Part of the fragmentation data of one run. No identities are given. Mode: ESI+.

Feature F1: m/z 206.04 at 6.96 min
mz,intensity
206.088,100

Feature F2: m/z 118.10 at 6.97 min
mz,intensity
89.939,14
76.934,16
72.937,83
72.083,3
71.931,24
59.930,6
59.072,39
58.065,100
56.945,2
56.049,4
55.934,33

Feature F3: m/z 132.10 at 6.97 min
mz,intensity
113.963,10
113.954,3
90.940,27
90.902,100
89.937,4
86.099,4
73.937,30
72.936,48
71.927,11
62.929,22
56.936,17
55.936,11
55.932,12

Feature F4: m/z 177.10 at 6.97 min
mz,intensity
158.958,31
149.023,100
135.931,11
121.026,24
117.933,5
96.961,10
94.900,14
91.050,7
90.903,14
72.938,46
55.935,31

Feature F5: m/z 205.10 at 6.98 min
mz,intensity
171.945,97
161.094,47
158.941,70
149.023,45
144.085,66
144.059,88
118.064,100
117.056,90

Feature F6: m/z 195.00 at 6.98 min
mz,intensity
177.092,28
163.073,100
135.084,53
135.042,16
131.068,16
121.098,70
121.066,31
107.081,51
91.055,40
91.046,7

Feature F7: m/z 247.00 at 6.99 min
mz,intensity
229.143,83
229.081,47
205.903,20
201.042,29
172.079,27
155.010,51
154.006,17
145.021,33
144.042,100
130.065,67

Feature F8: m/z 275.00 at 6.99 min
mz,intensity
231.071,78
215.081,100
181.053,46
163.039,22
115.948,18

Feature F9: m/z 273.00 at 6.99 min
mz,intensity
255.143,100
231.863,32
184.091,57

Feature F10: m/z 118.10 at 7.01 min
mz,intensity
89.939,19
76.931,3
72.936,62
71.929,26
61.928,2
59.930,5
59.073,22
58.064,100
55.935,9

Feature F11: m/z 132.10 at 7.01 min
mz,intensity
132.100,11
103.950,10
90.941,30
90.902,100
89.938,14
73.937,28
72.933,50
71.928,25
62.927,16
55.935,20

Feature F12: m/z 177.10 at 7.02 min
mz,intensity
159.082,7
149.023,56
147.036,7
135.928,60
117.936,19
117.061,12
105.072,12
94.899,100
89.941,32
77.040,10
72.941,22
72.935,37
65.035,9
55.933,43

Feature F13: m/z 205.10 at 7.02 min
mz,intensity
149.021,84
130.925,100
118.070,41
118.061,27
115.051,54
91.052,18

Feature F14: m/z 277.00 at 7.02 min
mz,intensity
231.174,100

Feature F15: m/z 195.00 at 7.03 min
mz,intensity
136.046,100
121.110,24
107.086,22
89.055,40
77.038,38

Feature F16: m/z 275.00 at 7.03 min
mz,intensity
125.100,100

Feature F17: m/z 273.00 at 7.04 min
mz,intensity
163.153,100

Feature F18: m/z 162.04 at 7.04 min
mz,intensity
134.063,13
126.892,8
116.071,36
98.964,2
89.041,4
73.028,100
70.072,8
70.063,6

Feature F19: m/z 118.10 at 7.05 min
mz,intensity
89.939,20
76.934,8
76.927,2
72.936,78
71.929,44
59.072,33
58.065,100
55.934,20
55.055,3

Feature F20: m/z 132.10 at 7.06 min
mz,intensity
113.960,26
103.955,5
90.940,11
90.902,100
89.941,12
77.042,16
73.938,31
72.935,38
72.927,12
71.927,27
62.933,4
62.926,8
56.935,2
55.937,3
55.933,10

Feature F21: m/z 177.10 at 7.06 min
mz,intensity
149.087,6
149.021,100
135.928,11
121.031,16
117.935,21
103.057,5
94.902,23
93.033,23
77.035,13
72.953,12
72.935,16
55.933,23

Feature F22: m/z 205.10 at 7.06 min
mz,intensity
188.070,25
187.071,100
161.094,93
159.084,69
145.066,22
133.914,21
133.905,63
130.921,63
118.065,40
91.064,35
91.052,52
67.055,45

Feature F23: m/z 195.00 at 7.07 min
mz,intensity
177.080,66
163.076,32
137.058,44
136.048,29
115.054,100
107.086,26
91.049,47

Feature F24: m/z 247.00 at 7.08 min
mz,intensity
229.136,100

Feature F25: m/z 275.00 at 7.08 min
mz,intensity
233.997,59
215.038,57
168.029,100
55.054,29

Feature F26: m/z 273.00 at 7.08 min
mz,intensity
207.006,100

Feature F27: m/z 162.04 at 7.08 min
mz,intensity
146.100,9
116.073,21
116.061,6
99.969,8
73.029,100
70.066,15

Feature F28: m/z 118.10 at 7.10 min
mz,intensity
89.941,21
76.926,13
72.937,75
72.077,5
71.929,25
61.926,4
59.930,7
59.073,31
58.065,100
56.942,4
56.050,5
55.937,6
55.933,20

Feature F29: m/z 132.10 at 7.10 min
mz,intensity
130.062,2
117.058,10
113.957,11
104.057,100
103.957,4
103.050,27
90.941,14
90.902,74
89.940,18
86.095,14
78.043,58
77.038,53
73.937,33
72.945,5
72.935,42
71.932,14
71.926,5
62.981,8
62.928,20
57.033,3
56.933,7
55.934,12
52.034,2
51.022,29
50.017,3

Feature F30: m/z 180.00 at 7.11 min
mz,intensity
180.122,100

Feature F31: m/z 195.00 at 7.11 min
mz,intensity
177.093,67
177.049,8
149.105,30
149.089,30
135.079,100
121.090,20
121.063,71
121.028,14
107.082,19
91.053,45
79.054,22
67.051,23

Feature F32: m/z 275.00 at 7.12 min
mz,intensity
257.125,100
233.973,95
107.081,65

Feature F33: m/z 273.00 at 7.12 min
mz,intensity
255.067,100
118.064,68

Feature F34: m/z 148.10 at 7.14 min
mz,intensity
102.040,100

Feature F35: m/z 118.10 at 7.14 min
mz,intensity
91.055,3
89.939,14
76.938,3
76.927,4
72.937,87
72.076,2
71.928,28
59.930,3
59.073,29
58.065,100
56.047,3
55.933,24

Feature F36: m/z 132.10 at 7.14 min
mz,intensity
117.067,6
117.056,21
115.052,3
113.962,16
104.056,52
103.952,18
103.050,3
90.937,4
90.902,100
89.941,5
88.008,7
86.095,2
78.042,35
77.037,20
73.936,26
72.938,47
72.925,9
71.929,24
62.928,28
55.936,22
52.028,2
51.023,4

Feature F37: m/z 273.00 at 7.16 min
mz,intensity
273.166,100
273.130,2
273.101,2
273.082,1

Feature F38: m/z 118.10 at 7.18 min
mz,intensity
100.945,3
89.940,21
76.931,8
72.937,88
71.929,30
59.931,6
59.072,45
58.065,100
56.968,6
56.943,4
55.934,26
55.051,2

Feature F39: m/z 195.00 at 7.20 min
mz,intensity
177.166,19
177.093,38
167.119,25
165.074,25
163.076,37
149.094,74
135.082,100
133.104,11
131.085,55
129.073,22
121.098,16
121.064,16
117.071,16
107.079,25
107.053,15
105.071,49
95.083,23
95.048,5
91.053,41
83.085,33
79.052,61
77.038,66
65.040,8
55.017,20

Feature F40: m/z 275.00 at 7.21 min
mz,intensity
231.053,26
153.061,100
134.088,15
125.060,71
111.057,9
111.041,27
97.063,17

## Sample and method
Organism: Mus musculus
MS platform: ABI Sciex 5600 TripleTOF
Treatment: none (chow diet)
Material: serum
Genotype: wild type
Sample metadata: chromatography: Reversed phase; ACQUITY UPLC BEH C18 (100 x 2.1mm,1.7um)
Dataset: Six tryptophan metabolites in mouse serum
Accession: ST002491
